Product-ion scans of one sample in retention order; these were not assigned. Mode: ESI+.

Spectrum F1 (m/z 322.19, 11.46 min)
138.0403	59
156.9981	140
163.1301	166
190.1666	138
210.2010	85
212.1375	348
212.9529	173
227.0208	129
238.1207	54
250.2644	109
259.0828	667
262.2673	188
266.2053	190
276.9452	867
278.1090	71
280.9584	117
283.9966	504
287.1933	131
290.0841	80
294.0966	84
301.9993	87
304.0515	999

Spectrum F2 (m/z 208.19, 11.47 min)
77.8967	57
132.9970	56
149.1133	174
152.0444	74
160.9485	113
162.9971	377
165.0439	79
166.1665	78
166.9334	999
180.0464	98
184.1175	56
185.0527	259
187.0722	124
190.1187	450
191.0716	94
199.2311	186

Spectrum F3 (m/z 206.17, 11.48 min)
100.0791	74
143.8933	68
150.9766	196
163.0871	156
163.8323	82
168.1492	48
184.9679	999
188.0548	140
197.1556	164

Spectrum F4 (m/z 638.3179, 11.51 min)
213.1763	63
229.1688	999
344.0613	920
358.9635	45
410.0881	179
501.0112	44
572.5568	63
575.3380	44
602.8537	42
620.2863	180

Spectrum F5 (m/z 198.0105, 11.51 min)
66.9823	174
72.0419	212
79.0051	256
80.9033	398
82.9268	999
85.9936	172
92.9758	387
94.9990	458
96.9772	965
100.0258	212
106.9194	546
108.9469	156
110.9558	387
113.9251	288
121.0022	513
125.0252	173
128.0770	244
139.1382	171
156.1116	222
157.9483	788
180.1676	156
181.0691	362

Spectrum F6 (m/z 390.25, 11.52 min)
214.8047	177
263.2442	104
278.0844	276
285.0584	129
309.2967	132
310.0285	154
312.3688	74
320.2789	62
327.0226	355
329.3469	94
330.3620	342
337.3144	211
343.9389	82
348.9694	338
352.3694	79
355.1000	448
360.0078	79
362.4167	182
372.1358	999
372.9297	696
373.6945	130
381.3238	156

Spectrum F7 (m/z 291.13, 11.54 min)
161.0976	72
192.1740	65
203.0081	227
209.0763	73
220.1678	137
226.0738	98
226.8965	97
229.2186	60
231.1614	103
245.0171	155
246.1185	103
247.1018	153
249.8453	156
253.0481	65
255.0978	222
259.1071	83
263.0874	70
272.2449	188
273.1193	999
273.9552	258
277.7276	128
279.3495	123

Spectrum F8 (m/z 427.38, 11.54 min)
128.9615	237
147.0712	41
174.9177	76
204.8837	94
256.1043	52
268.9736	999
274.2049	734
287.0474	633
331.2541	45
339.1337	50
345.7574	57
351.1118	43
353.0351	50
381.2450	135
385.7558	45
391.2064	161
392.1498	122
399.2239	56
409.1897	296
410.3792	94

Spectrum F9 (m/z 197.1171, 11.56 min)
134.9808	578
161.0415	143
178.9795	999

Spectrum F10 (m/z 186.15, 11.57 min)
94.9619	518
96.9919	44
104.0865	48
115.9916	115
123.9162	96
141.0190	999
144.0732	62
144.9930	908
149.9215	75
153.8619	136
158.8907	78
164.9088	491
167.9610	575
169.0350	472

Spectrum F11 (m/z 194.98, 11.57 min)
135.0755	120
137.9101	41
152.9751	44
153.8678	999
162.9482	55
177.0050	142

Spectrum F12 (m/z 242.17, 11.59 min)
135.1134	42
136.1031	91
160.0708	45
195.9257	130
196.9632	999
198.2546	98
199.0276	61
200.9296	260
206.0647	62
210.1282	40
224.0322	303
227.1629	106

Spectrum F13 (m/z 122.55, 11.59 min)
54.9310	159
80.0249	92
81.0613	182
93.0084	132
93.9398	256
94.9555	607
98.1062	77
103.9490	115
104.9610	999
106.0115	78
107.9556	811
108.8692	110
109.9618	107
112.9776	215
116.8366	292
119.1433	69

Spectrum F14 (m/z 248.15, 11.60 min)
170.9263	569
201.9968	59
227.1384	55
230.0315	146
230.7758	999

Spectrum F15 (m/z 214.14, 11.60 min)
157.9944	54
172.9458	103
182.1868	62
193.1351	53
196.0356	166
197.0330	999

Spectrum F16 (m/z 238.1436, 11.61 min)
100.8742	100
120.8836	42
123.9632	84
148.1210	105
167.9894	73
178.1075	200
191.8639	74
193.0874	813
193.7880	71
196.8550	498
200.1907	76
206.0776	141
215.0825	71
217.1904	99
219.9413	999
221.0829	390
225.9072	133
228.9818	517

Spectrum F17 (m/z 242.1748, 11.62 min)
104.9663	42
127.0500	49
139.0217	127
151.0528	65
177.0843	47
182.9898	73
197.1266	114
198.2030	999
220.0081	47
225.1674	857
226.1105	144
230.9469	83

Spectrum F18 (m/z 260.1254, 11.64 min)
174.0940	76
189.0532	60
197.1539	111
213.8418	82
215.0563	307
217.9539	115
219.1149	999
222.9925	43
225.1426	105
231.9619	85
239.1347	114
241.9879	266
242.9707	263
247.7584	67
251.0791	85

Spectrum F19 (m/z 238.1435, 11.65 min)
87.9747	49
108.9845	61
141.0072	53
163.0873	99
169.0579	96
181.1817	171
189.2381	58
194.0572	76
195.2371	52
196.9720	259
202.8294	142
211.2059	75
214.1603	94
218.1300	108
220.1581	50
221.0766	999
226.7592	76

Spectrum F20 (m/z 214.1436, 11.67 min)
141.1061	73
158.9717	55
169.0315	76
173.1795	56
173.9685	144
187.1640	42
197.0375	332
198.0546	999

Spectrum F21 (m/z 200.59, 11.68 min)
72.9557	68
130.9433	56
135.1677	61
136.0826	523
138.0644	148
155.1656	77
161.8754	48
164.1325	73
179.0394	40
179.9960	345
182.0654	999
182.9589	199

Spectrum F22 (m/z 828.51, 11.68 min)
371.3181	96
400.0768	67
433.7232	78
485.3665	63
547.2133	40
617.3026	78
714.0985	91
723.5392	127
767.1463	94
789.8665	80
809.8713	42
810.5636	94
811.2190	999
813.2693	223

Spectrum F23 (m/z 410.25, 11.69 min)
166.1755	81
186.1210	83
191.2070	85
197.2513	201
214.1919	312
215.0406	125
274.2561	126
311.1836	343
312.2299	685
312.8255	338
315.2959	67
332.0892	299
347.0348	73
350.3699	375
352.0067	114
354.1990	101
366.1385	271
368.9952	337
375.3451	154
392.0118	999
393.3441	230
400.1818	194

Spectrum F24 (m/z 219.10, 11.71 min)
121.1566	88
130.1169	49
130.8829	97
142.8939	71
145.1377	181
149.1328	108
153.0349	120
160.0289	61
162.9555	114
172.8081	542
174.9709	110
177.0412	854
177.8084	402
179.0593	129
183.1267	400
185.0601	73
192.1664	166
197.2040	71
197.9757	353
201.1274	999
203.2532	94
210.1530	140

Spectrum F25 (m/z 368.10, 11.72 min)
210.0320	62
224.1384	60
265.1288	45
270.9161	46
290.3066	547
291.2406	73
299.1811	74
307.0679	85
308.1372	999
321.3943	70
322.0255	137
326.3262	47
327.2364	52
332.0673	61
333.3603	122
348.0189	54
349.1111	365
350.1602	380

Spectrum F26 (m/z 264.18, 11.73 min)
144.1386	42
172.1440	101
205.1638	66
205.9515	58
217.2019	53
218.1115	223
221.7637	143
223.0279	260
229.2210	288
230.2046	44
232.2417	45
246.0504	280
247.1381	999

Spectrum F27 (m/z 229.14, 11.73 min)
66.9099	47
108.9285	463
118.9727	104
137.0175	139
154.9751	999
187.8959	44
210.9866	164

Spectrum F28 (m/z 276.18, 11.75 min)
116.1400	40
149.9262	60
217.1505	70
234.1725	165
234.9514	999
258.1170	128
258.9937	50

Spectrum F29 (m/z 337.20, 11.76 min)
107.0861	61
133.1430	68
147.1009	74
149.1747	101
161.0717	120
162.9919	72
171.0934	88
183.1176	68
185.0673	112
199.1810	150
201.2361	95
209.0339	180
217.1926	58
221.1804	66
227.1419	267
245.1454	461
263.2070	88
291.0052	63
295.9282	78
301.2112	127
305.3620	67
319.1708	999

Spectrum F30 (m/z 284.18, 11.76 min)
88.0040	999
94.9204	108
108.1283	86
121.0605	104
134.9584	92
171.1209	126
179.0777	133
197.1067	412
198.1313	256
212.1409	107
223.9989	80
225.1021	705
239.1884	240
242.2754	224
243.0883	457
246.0771	100
248.1181	242
251.1192	91
252.1414	108
255.9927	211
266.0936	605
266.9752	538

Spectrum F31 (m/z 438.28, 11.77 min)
202.2472	163
235.1023	130
252.0031	236
262.9922	145
347.0046	153
349.2248	251
365.7547	126
372.7814	102
380.0286	279
391.9859	740
392.6573	238
393.2660	438
395.2491	180
396.7724	280
402.2068	109
403.1071	667
407.1271	276
419.1546	172
420.1689	999
421.2664	917
428.8262	142
429.4325	564

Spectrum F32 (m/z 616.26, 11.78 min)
193.0345	60
208.9649	52
245.1253	68
279.0897	138
319.9498	81
354.9549	141
417.2063	160
468.4507	81
484.0316	458
498.9643	71
536.2858	50
545.3583	76
552.2850	382
567.1558	175
572.1995	124
574.9515	338
580.6241	299
581.1509	171
597.7993	999
598.3757	260
599.2608	711
607.0248	991

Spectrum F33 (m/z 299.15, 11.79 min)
120.9546	78
135.0174	62
165.0558	724
181.9680	100
199.0617	103
206.9699	152
208.9971	88
215.1045	78
228.0131	127
235.0736	84
245.1925	100
249.1057	106
253.1031	129
255.3005	202
257.2218	103
263.0811	318
264.0359	130
271.2113	138
280.3333	72
281.1453	999
282.1562	68
286.8493	293

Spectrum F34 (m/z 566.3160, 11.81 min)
260.9991	149
391.3020	92
400.2751	64
420.1958	131
429.8304	107
435.6971	472
453.1140	357
468.1898	70
479.7297	228
480.9738	325
498.9975	152
506.8653	354
530.4008	271
531.1761	141
547.9732	999
548.9494	714
556.7861	114

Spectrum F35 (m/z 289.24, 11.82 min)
108.9512	95
131.0775	134
173.1765	68
186.9858	67
202.1493	160
203.8429	115
205.0022	64
207.8235	89
220.9499	94
232.9942	241
235.2007	120
243.1660	350
243.7847	71
245.0041	218
247.9180	605
252.0931	155
252.9831	112
257.3095	72
259.0291	67
269.0371	159
271.0165	999
280.2742	453

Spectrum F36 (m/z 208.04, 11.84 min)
123.9747	45
137.9836	43
148.9892	99
152.9731	66
161.0735	81
162.1542	51
163.0509	96
165.0497	59
165.9332	142
166.9583	999
176.1198	55
178.9786	66
180.0725	79
185.0684	196
189.1508	108
189.9934	986
198.9218	105

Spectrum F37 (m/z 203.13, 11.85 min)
84.8976	46
96.9971	40
109.0434	41
116.9743	104
128.9791	130
132.9783	57
135.1036	42
142.1307	246
143.1709	253
143.9442	85
144.9935	56
149.9222	107
156.8460	142
159.0044	140
161.0111	184
161.9147	65
167.1085	145
174.0736	54
175.0174	273
181.2025	51
185.0131	999
193.9686	62

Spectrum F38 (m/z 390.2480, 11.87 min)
198.1364	45
227.0696	228
245.1528	97
319.3074	226
337.1144	999
349.1907	71
354.9580	490
372.1495	298
372.8845	257

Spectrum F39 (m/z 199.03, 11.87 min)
66.9604	157
68.8917	428
72.0889	150
80.9206	374
82.9608	788
93.0028	301
94.9732	455
96.9571	999
97.9803	149
99.9907	229
106.9945	581
111.0486	314
113.9716	367
120.9958	560
125.0570	246
128.0158	331
134.9979	339
137.0810	178
138.9554	152
157.8927	722
180.0450	186
181.0379	857

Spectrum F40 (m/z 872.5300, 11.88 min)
558.4786	409
657.0834	75
710.1165	200
764.1187	999
782.4106	403
837.1929	145
855.2612	650
855.7679	362

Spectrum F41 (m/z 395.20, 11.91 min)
137.0314	154
188.9969	86
205.1811	125
207.1666	96
219.1426	126
281.3420	77
281.8919	73
285.1703	148
313.1952	424
321.1924	158
322.2905	267
331.1960	125
335.0501	142
337.2825	89
348.8987	210
352.8007	170
353.8115	118
359.2831	324
363.1341	162
367.2426	99
376.6581	173
377.1855	999

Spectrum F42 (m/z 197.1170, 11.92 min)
106.9710	45
134.9931	610
161.0413	135
179.0604	999

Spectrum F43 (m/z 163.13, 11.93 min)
88.8922	376
100.9431	116
106.9857	999
116.9608	57
120.9848	97
121.8714	238
135.0094	47
144.9712	86

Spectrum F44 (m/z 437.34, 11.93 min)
220.8902	47
280.6980	50
323.0378	45
334.8011	53
378.8938	76
390.4062	71
391.1113	260
392.0602	976
406.0691	71
419.1628	381
419.9406	60
428.2954	999
429.3781	52

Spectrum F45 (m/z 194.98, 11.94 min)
89.0219	45
133.0656	51
134.9661	223
137.9653	83
153.0713	81
153.8392	999
174.0956	48
176.9861	245

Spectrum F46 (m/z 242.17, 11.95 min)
122.9823	184
125.0294	49
134.8611	99
136.1124	190
159.8878	50
197.0763	568
200.2392	223
200.9068	601
206.1524	151
206.8111	290
214.0468	421
215.2063	98
220.2537	346
223.9280	869
225.1877	999
227.0293	41
234.1012	370

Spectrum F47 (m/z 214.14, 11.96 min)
108.0424	48
131.9981	98
157.9661	398
165.9956	57
166.9210	111
172.8598	999
174.8648	125
177.0875	93
186.0338	66
187.0285	163
193.0967	80
196.0553	530
197.0531	754
202.1890	270
204.7559	46

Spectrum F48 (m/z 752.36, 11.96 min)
286.2735	183
326.0755	153
401.1205	65
414.2892	40
449.0359	137
547.6897	112
548.2575	82
566.9663	99
605.8766	54
638.1511	85
642.7152	97
677.3376	999
683.7955	49
706.1918	44
715.6635	79
720.3117	135
721.2345	84
734.0673	135

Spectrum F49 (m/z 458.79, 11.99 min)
133.1017	61
176.9986	121
199.0600	86
221.0091	175
230.2421	46
243.2784	126
264.9608	119
287.0935	57
308.9903	43
353.1394	44
406.1227	67
413.0268	44
423.3740	55
436.8525	84
440.1021	48
441.1192	136
450.1246	999
450.7428	95

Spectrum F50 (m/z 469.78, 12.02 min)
209.9501	42
232.0024	48
276.0648	65
433.9446	89
451.1133	141
451.9619	73
460.1400	158
461.1307	999
461.7430	139

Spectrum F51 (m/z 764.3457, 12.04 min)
633.2223	999
634.3192	90
651.3049	134
710.8644	42
728.2385	67
746.3430	86
747.1796	103
752.1531	112

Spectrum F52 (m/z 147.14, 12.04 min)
73.0301	62
84.9581	116
91.0003	127
100.9509	73
103.1205	62
105.9484	407
111.0068	130
111.8630	307
118.9726	999
127.0572	403
128.8724	287
130.9726	195
133.8210	217
135.1244	907
135.8832	784
137.9835	887

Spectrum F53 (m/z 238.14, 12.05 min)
109.9761	117
112.1145	125
155.9432	345
160.9641	52
161.8308	141
168.0641	71
169.8666	41
176.1271	45
191.8503	319
193.1463	526
194.0735	174
195.2220	149
196.1801	86
197.1363	196
210.0651	104
213.1103	74
220.0629	999
223.9790	454
225.9187	102
229.1744	392

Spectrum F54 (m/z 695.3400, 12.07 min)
219.0942	61
229.1083	999
275.1204	63
306.8423	58
344.1595	468
351.9075	46
403.1603	60
422.0695	71
449.0063	135
467.1960	707
491.0526	187
564.0764	480
564.7137	94
655.3027	117
677.1252	480
677.7907	240
678.4764	150

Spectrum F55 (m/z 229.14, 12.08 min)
66.9166	67
94.9656	50
108.9857	609
111.0976	48
119.0115	104
137.0038	133
151.0697	56
154.9914	999
173.1640	47
178.9575	45
186.9008	114
187.9014	160
200.9393	40
211.0118	308
212.1819	44

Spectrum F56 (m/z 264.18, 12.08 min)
182.2024	44
218.0487	96
222.8900	181
227.8312	42
229.1482	999
246.0355	195
246.9726	377
255.2596	69

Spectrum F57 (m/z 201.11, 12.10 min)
69.0308	41
69.9984	55
77.0099	82
81.0282	132
94.9159	140
108.8975	132
114.0157	370
126.9788	84
128.9863	96
140.8654	159
141.8725	44
148.9895	44
151.1555	98
155.9285	146
157.0365	87
158.9749	215
159.8748	717
169.0730	81
170.9494	59
172.9441	194
179.9929	92
183.0249	999

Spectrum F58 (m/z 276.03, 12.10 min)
109.0730	41
146.9059	45
172.1865	42
205.2303	46
214.9973	393
216.2093	104
230.0413	65
234.8539	999
258.0204	319
259.1218	157
263.8093	52
267.0847	46

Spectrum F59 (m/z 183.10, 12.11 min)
123.0096	81
126.9542	51
136.9730	408
140.9806	395
141.8326	559
147.0073	45
150.9579	260
155.0031	999
164.9886	425

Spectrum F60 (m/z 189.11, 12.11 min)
91.0274	40
147.0228	87
147.8579	436
161.0187	195
167.9484	280
171.0093	999
172.0668	68
180.1158	51

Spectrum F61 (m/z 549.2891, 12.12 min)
267.1459	333
270.2411	337
351.3195	233
361.3164	317
371.3512	276
387.0291	373
402.6707	541
417.1962	259
419.0756	293
456.7708	884
474.8148	389
488.2482	295
490.9962	390
496.5039	289
501.9192	275
502.5634	301
503.3422	583
513.1964	232
514.3389	259
517.0417	207
531.2413	999
539.7451	975

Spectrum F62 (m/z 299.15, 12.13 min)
118.8465	76
129.1407	57
134.9480	293
146.9333	116
164.9815	999
169.8774	58
227.0612	52
228.2201	55
244.8872	70
253.1194	338
254.2372	180
255.1254	75
263.0415	272
271.0480	41
275.1477	46
275.8393	65
281.0511	833
282.0777	41
290.1693	44

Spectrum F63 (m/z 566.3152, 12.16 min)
227.0895	160
336.9876	99
345.2488	114
369.2814	97
369.8717	221
371.2552	170
388.6838	107
395.3315	74
420.9529	92
436.8721	74
450.1941	273
456.1416	217
494.2582	111
507.2321	67
522.8120	106
524.0088	80
524.7553	105
530.3057	231
531.0869	223
548.1071	999
548.7762	719
555.8470	91

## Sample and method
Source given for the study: sea water
Acquired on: TSQ Vantage (Thermo Scientific)
Method: reverse phase LC, TSQ Vantage SRM, ESI
Material: surface seawater
Setting: coastal bay, surface water
Project: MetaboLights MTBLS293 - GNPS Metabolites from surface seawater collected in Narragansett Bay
